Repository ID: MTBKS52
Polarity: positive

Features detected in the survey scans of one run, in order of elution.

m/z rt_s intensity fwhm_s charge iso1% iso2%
388.217 141 4.5e1 4 - - -
331.197 141 2.0e1 4 - - -
286.140 142 3.4e1 7 - - -
130.968 143 5.2e1 57 - - -
314.177 143 2.5e1 5 - - -
325.093 143 2.7e1 8 - - -
162.022 144 2.0e1 4 - - -
186.961 144 1.9e1 6 - - -
179.049 145 5.0e1 8 - - -
535.125 146 3.2e1 2 - - -
321.095 146 6.1e1 3 - - -
260.191 147 2.0e1 5 - - -
187.059 147 4.3e1 4 - - -
169.051 148 6.2e1 3 - - -
158.963 148 7.5e1 33 - - -
215.138 149 2.4e1 6 - - -
434.149 150 3.4e1 4 - - -
417.233 150 2.0e1 3 - - -
113.965 150 4.9e1 35 - - -
116.069 151 3.1e1 3 - - -
247.966 151 2.1e1 4 - - -
219.969 152 2.5e1 3 - - -
279.097 152 3.8e1 3 - - -
149.060 154 7.9e1 4 - - -
103.053 154 7.0e1 3 - - -
549.152 154 5.2e1 2 - - -
322.212 154 4.4e1 4 - - -
166.466 154 4.3e1 3 - - -
107.048 154 3.8e1 3 - - -
338.101 154 4.1e1 5 - - -
452.166 154 3.8e1 6 - - -
746.379 155 1.9e1 3 - - -
379.158 156 4.6e1 3 - - -
113.967 156 4.1e1 8 - - -
344.086 156 3.6e1 3 - - -
137.059 156 5.2e1 3 - - -
745.375 157 5.6e1 6 - - -
434.159 157 6.9e1 3 - - -
317.181 158 3.5e1 4 - - -
504.227 158 2.2e1 3 - - -
169.052 159 3.4e1 4 - - -
317.178 159 2.8e1 4 - - -
370.000 160 6.1e1 4 - - -
385.116 160 5.7e1 3 - - -
137.023 160 2.8e1 2 - - -
157.131 160 2.2e1 5 - - -
155.034 160 3.3e1 4 - - -
157.137 160 2.5e1 3 - - -
249.128 161 4.8e1 4 - - -
282.154 161 3.5e1 3 - - -
221.124 163 8.1e1 3 - - -
202.109 163 6.4e1 3 - - -
422.162 163 5.1e1 5 - - -
494.234 164 2.9e1 3 - - -
173.129 164 3.9e1 4 - - -
281.154 165 5.3e1 3 - - -
201.123 165 3.2e1 3 - - -
331.197 165 2.6e1 4 - - -
360.213 165 2.1e1 4 - - -
132.102 165 2.0e1 6 - - -
279.137 165 6.0e1 3 - - -
246.144 166 4.5e1 3 - - -
158.079 166 3.1e1 7 - - -
229.123 167 2.9e1 2 - - -
308.093 167 8.5e1 4 - - -
330.995 167 3.3e1 4 - - -
516.238 167 2.6e1 4 - - -
157.135 167 2.5e1 2 - - -
159.030 168 4.6e1 5 - - -
260.160 168 4.5e1 3 - - -
111.020 168 2.6e1 17 - - -
186.956 169 2.0e1 9 - - -
132.105 172 3.9e1 4 - - -
132.101 172 3.5e1 3 1 9 -
189.126 173 3.8e1 3 - - -
231.171 175 7.8e1 3 - - -
288.187 175 2.4e1 2 - - -
235.145 175 8.6e1 2 - - -
360.214 175 4.1e1 4 - - -
342.214 176 4.5e1 4 - - -
247.129 176 3.6e1 2 - - -
350.064 177 2.9e1 3 - - -
243.135 177 7.7e1 3 - - -
186.953 177 2.0e1 5 - - -
332.218 178 3.8e1 4 - - -
168.070 178 2.1e1 3 - - -
359.224 179 2.1e1 4 - - -
146.062 182 2.5e1 3 - - -
302.210 183 4.6e1 2 - - -
502.130 184 8.5e1 4 - - -
700.152 184 3.6e1 3 - - -
916.225 185 3.1e1 4 - - -
272.113 187 2.7e1 3 - - -
758.163 188 5.8e1 4 - - -
130.968 188 5.0e1 4 - - -
128.956 189 3.3e1 5 - - -
887.224 190 2.8e1 3 - - -
128.952 190 4.9e1 43 - - -
441.098 191 3.3e1 5 - - -
111.019 191 2.2e1 4 - - -
261.141 192 3.6e1 3 - - -
303.145 193 2.3e1 4 - - -
190.085 193 8.1e1 4 - - -
146.061 193 7.4e1 3 - - -
556.233 193 3.0e1 3 - - -
352.141 193 2.0e1 3 - - -
594.204 194 6.0e1 3 - - -
353.087 194 5.5e1 2 1 27 -
249.076 194 4.5e1 3 - - -
443.031 194 2.6e1 3 - - -
267.133 195 8.4e1 3 - - -
787.189 195 6.2e1 3 - - -
743.193 195 2.7e1 6 - - -
111.022 196 2.3e1 3 - - -
166.088 196 2.4e1 5 - - -
186.961 196 2.3e1 7 - - -
174.088 197 2.3e1 4 - - -
727.211 198 4.2e1 3 1 49 -
130.064 198 2.5e1 6 - - -
392.139 198 4.2e1 7 - - -
420.143 199 4.4e1 3 - - -
338.089 199 7.6e1 3 - - -
374.233 199 3.1e1 3 - - -
277.120 200 4.5e1 3 - - -
383.100 200 4.4e1 2 - - -
305.164 200 2.9e1 4 - - -
419.116 200 5.0e1 2 - - -
186.957 201 2.4e1 3 - - -
442.118 201 2.1e1 4 - - -
758.215 201 2.2e1 2 1 45 -
916.234 203 2.5e1 3 - - -
599.158 203 7.2e1 6 - - -
581.151 203 5.9e1 3 1 40 -
524.737 203 2.7e1 2 - - -
563.140 203 1.9e1 5 - - -
469.143 203 1.9e1 3 - - -
743.209 204 3.3e1 6 - - -
551.919 204 4.1e1 4 3 93 -
661.107 204 3.0e1 3 - - -
295.166 206 6.3e1 3 - - -
259.112 206 3.0e1 14 - - -
472.235 206 2.0e1 4 - - -
147.046 207 2.3e1 4 - - -
382.165 208 2.1e1 4 - - -
787.227 209 7.9e1 4 - - -
158.963 211 7.9e1 47 - - -
583.169 211 3.2e1 3 - - -
612.156 212 4.9e1 4 - - -
111.020 212 2.9e1 30 - - -
113.965 213 5.3e1 67 - - -
259.112 213 3.0e1 14 - - -
334.035 214 6.5e1 2 - - -
702.199 214 6.1e1 3 - - -
594.804 214 5.8e1 3 - - -
117.090 214 4.7e1 3 - - -
127.078 214 3.7e1 3 - - -
342.175 214 2.2e1 2 - - -
128.952 214 4.2e1 16 - - -
279.137 215 8.2e1 3 - - -
263.141 215 2.2e1 4 - - -
377.176 215 3.6e1 5 - - -
293.118 217 3.7e1 2 - - -
608.104 218 7.6e1 3 - - -
1214.205 218 7.4e1 2 1 95 -
634.059 218 4.9e1 4 - - -
597.147 218 4.6e1 3 - - -
635.074 218 3.3e1 4 - - -
612.114 218 3.1e1 2 - - -
495.297 218 5.9e1 4 1 44 -
645.119 218 1.9e1 5 - - -
349.257 219 3.3e1 6 - - -
130.159 219 2.6e1 4 - - -
439.191 219 4.2e1 3 1 37 -
178.062 219 2.0e1 3 - - -
727.207 221 6.0e1 3 - - -
186.957 221 2.8e1 5 - - -
393.153 221 2.1e1 5 - - -
444.213 221 6.7e1 3 - - -
450.107 221 2.0e1 5 - - -
158.963 222 8.8e1 10 - - -
616.255 223 4.2e1 2 - - -
263.142 223 3.4e1 2 - - -
621.220 223 6.0e1 3 - - -
255.123 224 3.2e1 4 - - -
437.198 224 6.8e1 2 - - -
130.968 224 4.9e1 36 - - -
186.962 224 2.8e1 3 - - -
128.952 225 3.8e1 4 - - -
141.962 225 3.2e1 5 - - -
158.961 225 7.5e1 4 - - -
245.188 227 5.6e1 3 - - -
743.196 228 5.2e1 4 - - -
680.070 228 6.3e1 8 - - -
581.717 229 7.0e1 3 - - -
1763.431 229 3.5e1 3 1 114 69
724.058 229 2.8e1 4 - - -
597.151 229 8.4e1 6 - - -
584.540 229 7.3e1 4 - - -
1795.360 229 6.3e1 3 1 64 -
681.068 229 5.3e1 4 - - -
